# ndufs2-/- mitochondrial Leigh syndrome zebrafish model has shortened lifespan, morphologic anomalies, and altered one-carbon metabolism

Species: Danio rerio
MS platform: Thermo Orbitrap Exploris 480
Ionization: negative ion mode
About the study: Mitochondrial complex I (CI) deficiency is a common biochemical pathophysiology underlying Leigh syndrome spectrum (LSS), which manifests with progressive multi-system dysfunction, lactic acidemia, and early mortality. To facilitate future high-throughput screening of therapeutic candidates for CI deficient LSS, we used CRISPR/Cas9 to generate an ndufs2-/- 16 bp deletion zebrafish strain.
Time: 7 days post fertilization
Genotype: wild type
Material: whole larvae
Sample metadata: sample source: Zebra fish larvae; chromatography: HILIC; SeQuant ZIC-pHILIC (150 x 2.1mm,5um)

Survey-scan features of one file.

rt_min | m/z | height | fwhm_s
8.03 | 386.078 | 4.8e5 | 10
8.03 | 356.976 | 3.5e5 | 6
8.03 | 278.052 | 2.2e5 | 10
8.03 | 453.074 | 2.1e5 | 6
8.03 | 264.109 | 1.8e5 | 6
8.03 | 216.015 | 1.7e5 | 17
8.03 | 219.052 | 1.7e5 | 16
8.03 | 439.158 | 1.6e5 | 6
8.03 | 585.773 | 1.5e5 | 17
8.03 | 173.958 | 1.2e5 | 11
8.05 | 403.556 | 8.1e5 | 11
8.05 | 278.999 | 5.1e5 | 9
8.05 | 367.052 | 4.8e5 | 9
8.05 | 635.144 | 4.5e5 | 7
8.05 | 211.002 | 3.0e5 | 7
8.05 | 193.051 | 2.9e5 | 10
8.05 | 379.070 | 2.9e5 | 7
8.05 | 653.141 | 2.6e5 | 7
8.05 | 234.992 | 2.3e5 | 11
8.05 | 651.118 | 2.3e5 | 6
8.05 | 306.085 | 2.1e5 | 9
8.05 | 503.084 | 2.0e5 | 6
8.05 | 228.099 | 1.9e5 | 10
8.05 | 365.037 | 1.7e5 | 9
8.05 | 278.003 | 1.6e5 | 7
8.05 | 100.004 | 1.5e5 | 26
8.05 | 943.425 | 1.5e5 | 17
8.08 | 358.047 | 2.1e6 | 7
8.08 | 344.033 | 1.2e6 | 9
8.08 | 233.031 | 4.9e5 | 16
8.08 | 189.077 | 4.2e5 | 11
8.08 | 375.038 | 3.4e5 | 9
8.08 | 613.162 | 3.4e5 | 6
8.08 | 296.063 | 3.0e5 | 7
8.08 | 481.102 | 2.6e5 | 6
8.08 | 149.061 | 2.4e5 | 10
8.08 | 170.057 | 2.4e5 | 14
8.08 | 210.089 | 2.0e5 | 14
8.08 | 665.176 | 1.9e5 | 6
8.08 | 241.181 | 1.9e5 | 20
8.08 | 818.210 | 1.8e5 | 6
8.08 | 186.040 | 1.6e5 | 13
8.08 | 296.052 | 1.5e5 | 6
8.08 | 543.115 | 1.5e5 | 6
8.08 | 299.260 | 1.4e5 | 19
8.08 | 160.008 | 1.4e5 | 6
8.08 | 116.935 | 1.1e5 | 13
8.10 | 175.028 | 1.8e6 | 10
8.10 | 202.073 | 1.2e6 | 10
8.10 | 489.144 | 7.2e5 | 9
8.10 | 390.081 | 6.8e5 | 9
8.10 | 253.003 | 6.1e5 | 13
8.10 | 332.082 | 5.7e5 | 10
8.10 | 521.134 | 5.0e5 | 7
8.10 | 288.067 | 4.9e5 | 11
8.10 | 347.060 | 4.8e5 | 10
8.10 | 254.079 | 3.8e5 | 11
8.10 | 796.228 | 3.6e5 | 7
8.10 | 288.054 | 3.4e5 | 9
8.10 | 511.126 | 2.9e5 | 7
8.10 | 704.200 | 2.4e5 | 9
8.10 | 166.055 | 2.3e5 | 53
8.10 | 205.072 | 2.1e5 | 19
8.10 | 245.078 | 1.8e5 | 6
8.10 | 238.021 | 1.6e5 | 9
8.10 | 357.047 | 1.3e5 | 7
8.13 | 341.052 | 1.4e6 | 9
8.13 | 159.067 | 1.2e6 | 9
8.13 | 287.102 | 5.9e5 | 9
8.13 | 220.033 | 4.7e5 | 13
8.13 | 397.115 | 4.0e5 | 10
8.13 | 114.937 | 2.6e5 | 27
8.13 | 979.295 | 2.1e5 | 6
8.13 | 185.082 | 2.1e5 | 39
8.13 | 193.036 | 1.8e5 | 13
8.13 | 257.091 | 1.7e5 | 13
8.13 | 694.192 | 1.5e5 | 11
8.13 | 326.271 | 1.2e5 | 16
8.15 | 218.036 | 1.2e6 | 14
8.15 | 338.074 | 8.6e5 | 7
8.15 | 425.147 | 4.4e5 | 10
8.15 | 244.060 | 3.8e5 | 13
8.15 | 122.986 | 2.9e5 | 13
8.15 | 855.276 | 2.0e5 | 7
8.15 | 699.308 | 1.7e5 | 10
8.15 | 311.100 | 1.6e5 | 9
8.15 | 270.216 | 1.6e5 | 51
8.17 | 336.088 | 1.7e6 | 10
8.17 | 182.059 | 7.6e5 | 10
8.17 | 228.065 | 5.1e5 | 14
8.17 | 174.089 | 4.6e5 | 14
8.17 | 351.094 | 4.6e5 | 11
8.17 | 173.057 | 3.6e5 | 9
8.17 | 383.084 | 2.3e5 | 7
8.17 | 320.063 | 2.1e5 | 9
8.17 | 258.063 | 2.0e5 | 6
8.17 | 685.762 | 1.9e5 | 14
8.17 | 171.041 | 1.9e5 | 9
8.17 | 759.836 | 1.8e5 | 13
8.17 | 226.778 | 1.8e5 | 16
8.17 | 199.098 | 1.3e5 | 36
8.17 | 280.036 | 1.1e5 | 10
8.20 | 101.025 | 9.2e5 | 6
8.20 | 196.026 | 8.3e5 | 9
8.20 | 695.246 | 5.1e5 | 9
8.20 | 681.215 | 3.3e5 | 7
8.20 | 659.233 | 3.3e5 | 7
8.20 | 864.280 | 3.1e5 | 9
8.20 | 878.312 | 2.9e5 | 7
8.20 | 250.094 | 2.4e5 | 9
8.20 | 257.240 | 2.3e5 | 19
8.20 | 365.109 | 2.2e5 | 7
8.20 | 842.299 | 2.1e5 | 6
8.20 | 367.068 | 2.1e5 | 10
8.20 | 123.902 | 1.7e5 | 49
8.20 | 247.094 | 1.2e5 | 6
8.22 | 132.030 | 1.4e6 | 6
8.22 | 331.056 | 1.1e6 | 9
8.22 | 286.061 | 5.5e5 | 10
8.22 | 228.049 | 4.5e5 | 10
8.22 | 243.099 | 3.8e5 | 10
8.22 | 184.002 | 3.0e5 | 11
8.22 | 152.036 | 2.7e5 | 11
8.22 | 204.005 | 2.4e5 | 7
8.22 | 697.188 | 2.1e5 | 7
8.22 | 498.148 | 1.9e5 | 7
8.22 | 1047.347 | 1.6e5 | 6
8.22 | 476.166 | 1.6e5 | 7
8.25 | 337.064 | 3.7e5 | 7
8.25 | 353.037 | 3.2e5 | 9
8.25 | 488.163 | 3.1e5 | 9
8.25 | 228.037 | 2.2e5 | 9
8.25 | 222.045 | 2.1e5 | 13
8.25 | 880.255 | 1.7e5 | 6
8.25 | 266.005 | 1.3e5 | 10
8.25 | 117.056 | 1.2e5 | 27
8.25 | 166.018 | 1.1e5 | 9
8.27 | 334.126 | 1.1e6 | 4
8.27 | 337.079 | 5.6e5 | 11
8.27 | 343.092 | 4.8e5 | 10
8.27 | 399.681 | 1.8e5 | 11
8.27 | 232.083 | 1.4e5 | 43
8.27 | 165.024 | 1.4e5 | 10
8.27 | 244.023 | 1.2e5 | 17
8.27 | 141.056 | 1.2e5 | 11
8.27 | 196.062 | 1.1e5 | 11
8.29 | 301.066 | 1.4e6 | 7
8.29 | 162.041 | 2.9e5 | 17
8.29 | 142.051 | 2.4e5 | 10
8.29 | 193.015 | 2.3e5 | 11
8.29 | 199.171 | 2.2e5 | 57
8.29 | 335.066 | 1.8e5 | 10
8.29 | 786.354 | 1.7e5 | 13
8.29 | 90.028 | 1.2e5 | 44
8.29 | 119.025 | 1.2e5 | 19
8.29 | 403.184 | 1.2e5 | 7
8.32 | 334.126 | 2.1e6 | 7
8.32 | 315.097 | 5.7e5 | 7
8.32 | 317.040 | 4.1e5 | 7
8.32 | 187.062 | 3.2e5 | 23
8.32 | 634.155 | 2.9e5 | 11
8.32 | 298.061 | 1.9e5 | 9
8.32 | 474.147 | 1.8e5 | 7
8.32 | 323.048 | 1.4e5 | 6
8.32 | 159.103 | 1.3e5 | 48
8.32 | 185.155 | 1.3e5 | 37
8.34 | 154.013 | 6.2e5 | 9
8.34 | 303.024 | 5.5e5 | 7
8.34 | 114.020 | 4.0e5 | 13
8.34 | 214.034 | 2.8e5 | 11
8.34 | 133.028 | 2.5e5 | 10
8.34 | 249.062 | 2.1e5 | 13
8.34 | 344.083 | 1.6e5 | 10
8.34 | 324.058 | 1.2e5 | 11
8.34 | 825.188 | 1.1e5 | 7
8.36 | 620.139 | 1.4e6 | 7
8.36 | 330.068 | 8.6e5 | 10
8.36 | 346.041 | 2.7e5 | 6
8.36 | 642.121 | 2.4e5 | 9
8.36 | 392.673 | 2.4e5 | 13
8.36 | 358.114 | 2.3e5 | 10
8.36 | 803.206 | 1.8e5 | 7
8.36 | 946.908 | 1.6e5 | 11
8.36 | 214.021 | 1.5e5 | 9
8.36 | 236.016 | 1.4e5 | 9
8.36 | 491.152 | 1.3e5 | 6
8.39 | 268.087 | 1.1e6 | 10
8.39 | 351.102 | 8.6e5 | 7
8.39 | 308.086 | 7.3e5 | 9
8.39 | 523.078 | 3.9e5 | 10
8.39 | 373.084 | 3.6e5 | 10
8.39 | 116.026 | 2.6e5 | 89
8.39 | 429.059 | 2.4e5 | 10
8.39 | 685.138 | 2.3e5 | 7
8.39 | 846.223 | 2.3e5 | 7
8.39 | 215.057 | 2.1e5 | 23
8.39 | 525.075 | 1.5e5 | 9
8.39 | 701.112 | 1.2e5 | 6
8.39 | 169.986 | 1.2e5 | 6
8.41 | 547.122 | 2.0e6 | 11
